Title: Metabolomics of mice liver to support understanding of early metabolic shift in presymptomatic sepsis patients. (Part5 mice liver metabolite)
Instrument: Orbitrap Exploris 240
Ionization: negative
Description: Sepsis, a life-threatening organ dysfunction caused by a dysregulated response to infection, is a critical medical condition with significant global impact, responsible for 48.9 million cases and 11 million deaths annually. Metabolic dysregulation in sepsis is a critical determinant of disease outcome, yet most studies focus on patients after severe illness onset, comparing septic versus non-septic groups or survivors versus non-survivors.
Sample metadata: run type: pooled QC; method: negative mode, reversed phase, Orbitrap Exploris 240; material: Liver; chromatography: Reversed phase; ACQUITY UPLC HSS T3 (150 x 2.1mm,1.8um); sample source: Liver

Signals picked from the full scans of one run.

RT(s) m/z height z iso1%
410 837.459 5.6e4 - -
411 391.149 2.3e5 1 19
411 330.204 1.4e5 - -
411 852.963 1.2e5 - -
411 402.021 1.1e5 1 43
411 406.084 9.8e4 - -
411 439.235 9.0e4 - -
411 592.372 8.4e4 - -
411 247.119 7.1e4 - -
411 313.133 7.1e4 - -
411 379.081 7.0e4 - -
411 654.236 6.7e4 - -
411 331.036 6.5e4 - -
411 545.226 6.3e4 - -
411 644.207 6.3e4 - -
411 420.083 5.9e4 - -
411 418.084 5.3e4 - -
411 796.372 5.0e4 1 47
411 377.041 4.9e4 - -
411 606.304 4.7e4 - -
411 467.210 4.5e4 - -
411 543.316 4.2e4 - -
411 286.038 4.2e4 - -
411 376.072 4.1e4 - -
411 300.193 2.3e5 - -
411 629.803 2.3e5 2 67
411 230.140 1.5e5 - -
411 345.143 1.4e5 1 18
411 499.239 1.4e5 - -
411 236.979 9.8e4 - -
411 385.245 7.3e4 - -
411 414.186 7.2e4 - -
411 421.223 6.7e4 - -
411 448.241 6.1e4 - -
411 578.356 5.2e4 - -
411 445.068 4.3e4 - -
412 357.948 8.2e4 - -
412 311.943 7.3e4 - -
412 329.953 6.0e4 - -
412 415.257 6.0e4 - -
412 347.919 4.8e4 - -
412 584.292 1.5e5 1 31
412 344.219 1.3e5 - -
412 429.236 1.2e5 - -
412 506.276 1.1e5 - -
412 458.212 8.0e4 - -
412 470.299 7.1e4 - -
412 533.294 6.4e4 - -
412 405.215 6.2e4 1 32
412 662.374 5.7e4 - -
412 529.281 4.8e4 - -
412 217.108 4.6e4 - -
412 786.895 4.2e4 - -
412 347.135 4.0e4 - -
413 785.388 1.5e5 - -
413 401.220 9.4e4 - -
413 739.844 8.6e4 2 73
413 172.098 7.8e4 - -
413 871.972 5.8e4 - -
413 443.251 5.8e4 - -
413 525.255 5.4e4 - -
413 403.199 5.0e4 - -
413 756.407 4.5e4 - -
413 102.933 4.2e4 - -
414 555.265 2.6e5 - -
414 477.249 2.1e5 1 25
414 362.209 2.1e5 - -
414 243.135 1.8e5 - -
414 371.230 1.6e5 - -
414 487.278 1.3e5 - -
414 595.220 1.2e5 - -
414 420.210 1.2e5 - -
414 504.268 1.1e5 - -
414 393.191 1.1e5 1 31
414 198.114 9.0e4 - -
414 425.203 7.3e4 - -
414 441.272 7.1e4 - -
414 350.151 7.0e4 - -
414 476.201 4.5e4 - -
414 428.251 4.2e4 - -
414 330.204 2.1e5 1 20
414 910.414 1.8e5 1 50
414 428.201 1.3e5 - -
414 401.240 1.1e5 - -
414 279.112 6.4e4 - -
414 568.260 5.4e4 - -
414 131.071 5.2e4 - -
415 516.286 2.3e5 - -
415 456.063 1.9e5 - -
415 446.034 8.1e4 - -
415 515.234 6.1e4 - -
415 206.082 5.2e4 - -
416 430.160 1.4e5 - -
416 474.189 1.3e5 - -
416 485.221 8.6e4 1 27
416 563.234 7.2e4 - -
416 321.044 6.7e4 - -
416 163.897 4.2e4 - -
416 454.217 2.4e5 - -
416 274.166 1.5e5 - -
416 729.435 1.1e5 1 34
416 376.201 9.2e4 - -
416 529.250 8.2e4 - -
416 547.239 7.4e4 - -
416 860.488 7.3e4 2 80
416 511.238 6.7e4 - -
416 444.197 6.7e4 - -
416 747.353 6.5e4 - -
416 403.220 6.0e4 - -
416 512.238 4.4e4 - -
416 495.246 3.9e4 - -
416 469.223 3.9e4 - -
417 384.175 1.7e5 - -
417 433.246 1.2e5 - -
417 406.199 1.1e5 - -
417 333.178 9.0e4 - -
417 406.235 8.7e4 - -
417 653.801 8.2e4 2 72
417 270.182 6.3e4 - -
417 225.161 5.4e4 - -
417 876.463 4.6e4 - -
417 102.934 4.3e4 - -
418 202.108 2.6e5 - -
418 372.214 1.5e5 1 13
418 429.236 1.2e5 - -
418 378.203 1.2e5 1 18
418 715.400 1.0e5 - -
418 444.225 9.7e4 1 26
418 433.192 8.3e4 - -
418 497.335 6.0e4 - -
418 201.113 5.9e4 - -
418 514.327 5.7e4 - -
418 565.322 4.3e4 - -
418 527.270 1.6e5 1 23
418 364.188 1.4e5 1 20
418 549.218 1.3e5 - -
418 435.225 1.1e5 - -
418 245.097 1.0e5 - -
418 459.283 9.9e4 - -
418 392.168 9.9e4 - -
418 449.255 9.0e4 - -
418 626.302 8.8e4 - -
418 476.273 7.0e4 - -
418 391.199 6.7e4 - -
418 494.155 6.4e4 - -
418 481.230 4.6e4 - -
418 492.196 4.1e4 - -
418 451.251 4.1e4 - -
419 462.186 1.1e5 - -
419 413.277 1.1e5 1 23
419 458.212 1.0e5 - -
419 236.093 9.6e4 - -
419 213.113 8.6e4 - -
419 540.304 6.9e4 - -
420 172.098 1.9e5 - -
420 378.217 1.2e5 1 20
420 334.177 1.2e5 - -
420 127.076 1.2e5 - -
420 318.192 1.1e5 - -
420 405.236 8.9e4 - -
420 621.276 5.0e4 - -
420 350.151 9.9e4 - -
420 199.044 8.1e4 - -
420 103.040 8.1e4 - -
420 196.025 6.3e4 - -
420 500.309 5.7e4 - -
420 163.040 5.1e4 - -
421 244.985 2.9e5 - -
421 180.989 1.4e5 - -
421 415.235 1.3e5 - -
421 468.283 1.2e5 - -
421 111.082 4.6e4 - -
422 137.024 6.7e4 - -
422 559.292 4.9e4 - -
422 670.361 2.9e5 1 37
422 229.108 6.5e4 - -
422 112.988 5.6e4 - -
422 439.293 5.2e4 - -
423 798.419 1.2e5 - -
423 157.087 6.4e4 - -
423 334.036 5.7e4 - -
423 225.008 4.2e4 - -
424 563.234 2.2e5 - -
424 557.331 2.1e5 1 30
424 624.323 1.7e5 1 31
424 546.307 1.1e5 1 26
424 449.241 1.0e5 - -
424 485.218 9.5e4 - -
424 512.237 8.5e4 - -
424 182.989 7.4e4 - -
424 573.326 7.3e4 - -
424 556.335 6.4e4 - -
424 101.981 4.6e4 - -
424 510.331 4.5e4 - -
424 565.322 4.3e4 - -
424 380.196 4.2e4 - -
424 410.189 1.8e5 - -
424 437.208 1.8e5 1 17
424 364.188 1.5e5 1 19
424 561.255 1.4e5 1 28
